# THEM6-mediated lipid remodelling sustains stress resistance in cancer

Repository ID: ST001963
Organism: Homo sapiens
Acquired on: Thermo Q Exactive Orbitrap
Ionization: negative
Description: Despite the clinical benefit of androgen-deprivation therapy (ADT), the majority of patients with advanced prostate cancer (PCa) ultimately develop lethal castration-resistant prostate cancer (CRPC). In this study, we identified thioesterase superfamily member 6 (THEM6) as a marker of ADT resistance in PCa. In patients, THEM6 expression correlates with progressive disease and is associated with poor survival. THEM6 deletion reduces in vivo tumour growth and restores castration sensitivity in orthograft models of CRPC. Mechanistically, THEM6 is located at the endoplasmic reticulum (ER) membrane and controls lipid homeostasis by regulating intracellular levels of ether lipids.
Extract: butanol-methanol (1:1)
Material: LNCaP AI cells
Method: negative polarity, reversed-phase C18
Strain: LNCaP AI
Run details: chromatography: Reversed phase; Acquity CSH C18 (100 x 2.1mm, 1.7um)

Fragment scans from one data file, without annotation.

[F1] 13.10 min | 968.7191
576.8071 100
194.9469 75
460.8142 61
96.9693 37
478.8264 31
558.7942 27
442.8090 26
861.9554 24
117.0879 17

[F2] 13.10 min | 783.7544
96.9697 100
176.9354 30
194.9470 27
198.9167 16
92.0427 14
121.8898 14
182.8642 14

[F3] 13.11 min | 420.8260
80.9650 100
407.7820 25
319.9498 20
250.9177 19
72.9155 19
59.0524 16

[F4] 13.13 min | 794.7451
96.9697 100
526.7458 74
544.7551 74
562.7643 39
464.7864 36
216.9293 32
580.7800 31
176.9364 29
442.8156 21
78.9587 20
307.9080 19
165.9866 17
104.0250 15

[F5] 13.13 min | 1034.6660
789.0863 100
887.2357 89
672.6164 88
96.9696 87
668.9197 81
194.9463 79
83.9144 74
139.8836 66

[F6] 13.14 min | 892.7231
598.7856 100
544.7587 99
562.7668 69
580.7764 41
96.9696 37
194.9466 29
542.6566 23
756.7563 22
391.3161 22
198.9184 21
205.9331 20
161.1944 19
692.4369 18
142.9153 16

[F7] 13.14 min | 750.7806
456.8471 100
438.8361 71
96.9696 59
420.8271 56
216.9289 40
194.9468 34
176.9355 25
318.8766 24
336.8872 14
402.8132 12
198.9178 7
390.8193 7
387.4177 6
478.8165 6

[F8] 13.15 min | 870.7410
442.8077 100
460.8187 99
96.9696 80
576.8087 64
478.8301 41
194.9463 32
522.7761 24
542.3607 19
166.1269 17
146.9444 16

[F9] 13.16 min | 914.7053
584.7499 100
566.7403 97
646.7040 88
96.9696 85
617.5870 79
778.5249 62
333.2910 62
682.7165 60
468.2224 59
91.9044 59
786.3554 59

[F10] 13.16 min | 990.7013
598.7883 100
96.9697 46
194.9474 30
772.6415 29
471.2872 29
407.6887 26
452.4120 26
787.1973 25
304.3100 24
500.5280 23
358.9102 22
129.1375 21

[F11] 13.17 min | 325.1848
325.1848 100
183.0125 4
68.0937 1
102.9673 1
203.8800 1
111.0332 1
58.0222 1
62.0581 1

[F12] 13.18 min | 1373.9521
281.2485 100
1373.9459 88
152.9960 72
253.2174 58
227.2028 47
645.4526 22
363.1915 17
671.4658 15
96.9695 14
389.2089 13
372.7882 12
508.0116 12
1132.7211 11
728.8440 11
